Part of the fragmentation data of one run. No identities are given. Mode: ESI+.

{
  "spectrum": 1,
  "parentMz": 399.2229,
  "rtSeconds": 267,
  "mz": [82.0647, 84.0800, 99.0915, 100.0391, 100.0758, 101.0804, 153.1036, 181.0990, 199.1084, 201.1236, 283.1296],
  "intensity": [88, 33, 47, 32, 999, 31, 86, 60, 806, 39, 150]
}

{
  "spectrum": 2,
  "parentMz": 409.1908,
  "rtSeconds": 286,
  "mz": [110.0712, 122.0712, 123.0790, 124.0869, 137.0838, 144.0472, 282.1189, 283.1245, 409.1888],
  "intensity": [783, 178, 999, 842, 52, 40, 33, 33, 739]
}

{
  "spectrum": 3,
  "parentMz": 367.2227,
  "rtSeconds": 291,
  "mz": [161.1069, 187.1230, 321.1766, 367.2220],
  "intensity": [63, 324, 34, 999]
}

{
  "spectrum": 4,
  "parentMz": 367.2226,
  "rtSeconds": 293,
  "mz": [161.1080, 187.1228, 188.1261, 200.1327, 350.1412, 367.2230],
  "intensity": [91, 701, 72, 27, 27, 999]
}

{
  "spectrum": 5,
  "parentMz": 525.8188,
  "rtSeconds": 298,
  "mz": [86.0960, 157.1329, 167.0826, 185.1267, 212.1345, 238.1528, 266.1479],
  "intensity": [999, 133, 43, 188, 46, 69, 61]
}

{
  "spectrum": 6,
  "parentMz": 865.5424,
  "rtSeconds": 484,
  "mz": [85.0652, 95.0497, 113.0596, 113.0961, 125.0964, 135.0805, 141.0915, 167.1068, 172.0969, 173.0995, 205.1224, 223.1333, 237.1484, 338.1959, 340.2110, 356.2065, 640.4206],
  "intensity": [32, 53, 117, 39, 63, 66, 43, 34, 999, 67, 103, 62, 282, 157, 111, 163, 32]
}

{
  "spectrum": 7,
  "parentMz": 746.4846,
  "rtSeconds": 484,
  "mz": [95.0493, 113.0600, 172.0972, 173.1004],
  "intensity": [120, 204, 999, 102]
}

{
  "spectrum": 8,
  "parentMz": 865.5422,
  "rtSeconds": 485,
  "mz": [95.0490, 113.0599, 113.0958, 123.0803, 125.0961, 135.0806, 141.0914, 153.0912, 167.1067, 172.0966, 173.0995, 205.1220, 223.1329, 237.1483, 338.1961, 340.2105, 356.2065],
  "intensity": [32, 96, 43, 39, 70, 54, 41, 31, 38, 999, 59, 86, 61, 246, 152, 104, 160]
}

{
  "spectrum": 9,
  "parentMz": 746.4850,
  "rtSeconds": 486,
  "mz": [95.0493, 113.0600, 113.0962, 172.0973, 173.1001],
  "intensity": [135, 213, 31, 999, 107]
}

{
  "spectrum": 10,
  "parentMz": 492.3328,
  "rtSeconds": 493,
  "mz": [95.0491, 113.0597, 172.0970, 173.1006],
  "intensity": [105, 227, 999, 75]
}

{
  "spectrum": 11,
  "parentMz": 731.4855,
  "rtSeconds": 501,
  "mz": [95.0495, 113.0597, 150.0916, 172.0971, 173.1004, 240.1597, 241.1623, 560.3952, 561.3948],
  "intensity": [99, 173, 274, 999, 79, 959, 100, 105, 36]
}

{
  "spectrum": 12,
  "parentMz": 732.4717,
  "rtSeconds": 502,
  "mz": [95.0494, 113.0596, 150.0913, 172.0970, 173.1003, 240.1599, 241.1457],
  "intensity": [83, 149, 59, 999, 66, 261, 38]
}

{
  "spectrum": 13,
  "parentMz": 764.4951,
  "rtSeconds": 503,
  "mz": [95.0495, 113.0599, 113.0961, 125.0964, 141.0912, 172.0972, 173.1002, 223.1333, 241.1437, 255.1597],
  "intensity": [103, 173, 37, 40, 85, 999, 85, 53, 55, 31]
}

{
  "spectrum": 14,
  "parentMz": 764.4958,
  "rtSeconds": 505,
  "mz": [95.0494, 113.0600, 113.0963, 172.0972, 173.1003, 241.1437],
  "intensity": [122, 185, 35, 999, 92, 127]
}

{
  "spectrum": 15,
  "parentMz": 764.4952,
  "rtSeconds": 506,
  "mz": [95.0492, 113.0598, 113.0962, 139.0755, 153.0913, 172.0972, 173.1004, 241.1435],
  "intensity": [126, 192, 38, 33, 38, 999, 79, 188]
}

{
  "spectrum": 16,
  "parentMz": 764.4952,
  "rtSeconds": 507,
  "mz": [95.0495, 113.0599, 113.0966, 139.0753, 153.0915, 172.0972, 173.1005, 241.1435],
  "intensity": [84, 161, 34, 32, 35, 999, 63, 166]
}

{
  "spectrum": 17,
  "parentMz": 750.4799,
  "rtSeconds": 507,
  "mz": [95.0493, 113.0600, 172.0973, 173.1004, 241.1438],
  "intensity": [100, 181, 999, 97, 143]
}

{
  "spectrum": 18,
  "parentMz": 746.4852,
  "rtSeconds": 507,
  "mz": [95.0494, 113.0599, 125.0963, 172.0972, 173.1003, 241.1436],
  "intensity": [96, 159, 145, 999, 65, 41]
}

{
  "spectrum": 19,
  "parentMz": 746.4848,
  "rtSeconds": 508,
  "mz": [95.0493, 113.0599, 125.0963, 172.0972, 173.1003],
  "intensity": [85, 138, 147, 999, 76]
}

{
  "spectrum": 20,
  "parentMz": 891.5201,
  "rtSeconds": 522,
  "mz": [95.0491, 113.0596, 113.0962, 125.0960, 172.0967, 173.0998, 237.1488, 340.2112, 384.2016, 400.1952, 640.4196],
  "intensity": [65, 110, 88, 74, 999, 67, 41, 68, 111, 37, 67]
}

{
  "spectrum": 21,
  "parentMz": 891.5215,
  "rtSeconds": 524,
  "mz": [95.0495, 113.0598, 113.0962, 125.0963, 141.0916, 172.0972, 173.1000, 237.1493, 283.1539, 340.2126, 384.2021, 400.1977, 596.3943, 608.3928, 640.4194, 641.4225, 702.4211],
  "intensity": [93, 140, 95, 103, 36, 999, 80, 62, 34, 95, 152, 51, 32, 38, 95, 30, 39]
}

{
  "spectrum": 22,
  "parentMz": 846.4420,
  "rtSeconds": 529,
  "mz": [119.0859, 120.0892, 129.0538, 135.0807, 147.0654, 172.0972, 281.1385, 356.2074, 415.2119, 416.2156, 432.2386, 433.2415],
  "intensity": [999, 61, 31, 358, 30, 152, 114, 77, 898, 195, 512, 96]
}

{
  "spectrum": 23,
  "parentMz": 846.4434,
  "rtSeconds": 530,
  "mz": [113.0600, 119.0858, 120.0895, 135.0806, 147.0653, 172.0971, 223.1330, 237.1487, 281.1392, 356.2072, 357.2101, 415.2119, 416.2159, 432.2386, 433.2430],
  "intensity": [46, 999, 55, 430, 36, 321, 39, 31, 92, 258, 37, 920, 156, 507, 97]
}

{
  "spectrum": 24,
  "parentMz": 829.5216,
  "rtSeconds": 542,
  "mz": [85.0657, 95.0500, 113.0597, 113.0966, 125.0969, 135.0806, 145.1024, 163.1114, 167.1058, 172.0967, 173.0995, 177.1269, 205.1225, 223.1327, 237.1484, 238.1518, 306.1691, 338.1957, 339.1980, 340.2112],
  "intensity": [34, 48, 100, 44, 37, 39, 31, 41, 31, 999, 76, 33, 190, 122, 596, 51, 85, 298, 46, 38]
}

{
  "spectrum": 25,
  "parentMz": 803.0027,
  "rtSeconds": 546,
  "mz": [70.0658, 152.0693, 172.0983, 238.2163, 239.2183, 252.2320, 266.2111, 280.2270, 337.2501, 351.2651, 381.2751, 382.2781, 395.2916, 396.2919, 488.2828, 502.2979, 503.3022],
  "intensity": [170, 41, 95, 260, 37, 221, 506, 343, 98, 42, 565, 91, 404, 51, 68, 999, 146]
}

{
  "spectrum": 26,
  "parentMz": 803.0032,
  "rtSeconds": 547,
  "mz": [70.0653, 98.0613, 152.0718, 172.0978, 201.1359, 238.2172, 239.2195, 252.2328, 253.2377, 266.2116, 267.2133, 280.2280, 281.2349, 337.2476, 351.2666, 381.2760, 382.2757, 395.2910, 396.2913, 488.2840, 502.2986, 503.3011],
  "intensity": [124, 31, 43, 64, 53, 201, 50, 288, 31, 386, 37, 468, 50, 154, 89, 389, 83, 542, 84, 160, 999, 168]
}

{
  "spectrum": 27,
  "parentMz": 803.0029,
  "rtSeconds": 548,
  "mz": [70.0652, 152.0683, 172.0964, 201.1356, 238.2164, 252.2320, 266.2112, 280.2274, 281.2315, 337.2527, 351.2641, 381.2755, 395.2896, 396.2892, 488.2827, 502.2980, 503.2997],
  "intensity": [112, 43, 50, 64, 119, 347, 208, 567, 50, 48, 81, 296, 648, 52, 128, 999, 79]
}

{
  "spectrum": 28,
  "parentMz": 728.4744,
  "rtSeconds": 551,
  "mz": [95.0493, 113.0601, 113.0962, 141.0911, 172.0970, 173.1010, 237.1466, 539.3732],
  "intensity": [121, 157, 123, 98, 999, 63, 35, 35]
}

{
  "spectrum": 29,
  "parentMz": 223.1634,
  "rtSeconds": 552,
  "mz": [117.0566, 130.0665, 131.0739, 143.0734, 144.0789, 156.0792, 158.0961, 166.1134, 170.0983, 172.1151, 173.1195, 184.1131, 194.1430, 198.1272, 200.1455, 215.1655],
  "intensity": [49, 81, 66, 134, 75, 56, 169, 48, 46, 36, 63, 50, 999, 34, 62, 45]
}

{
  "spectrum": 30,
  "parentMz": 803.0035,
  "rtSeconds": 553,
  "mz": [70.0654, 152.0703, 201.1357, 252.2330, 253.2358, 280.2270, 281.2309, 351.2654, 395.2906, 396.2950, 409.3057, 488.2828, 502.2982, 503.3008, 601.3683],
  "intensity": [82, 36, 33, 402, 45, 810, 68, 181, 999, 170, 42, 255, 901, 152, 31]
}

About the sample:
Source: Streptomyces sp. BRA-346
Instrument: ESI-qQTOF Impact II
Study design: Streptomyces sp. BRA-346 was grown in four culture media (A1, TSB, TSBY, ISP2) to compare secondary metabolite production. Ethyl acetate extracts were analysed by UPLC-MS/MS, with medium-only controls and DMSO blanks. A1 was grown in two independent batches (C3 and C5).
Medium: ISP2
Extract: ethyl acetate crude extract
Method: positive mode UPLC-MS/MS
Title: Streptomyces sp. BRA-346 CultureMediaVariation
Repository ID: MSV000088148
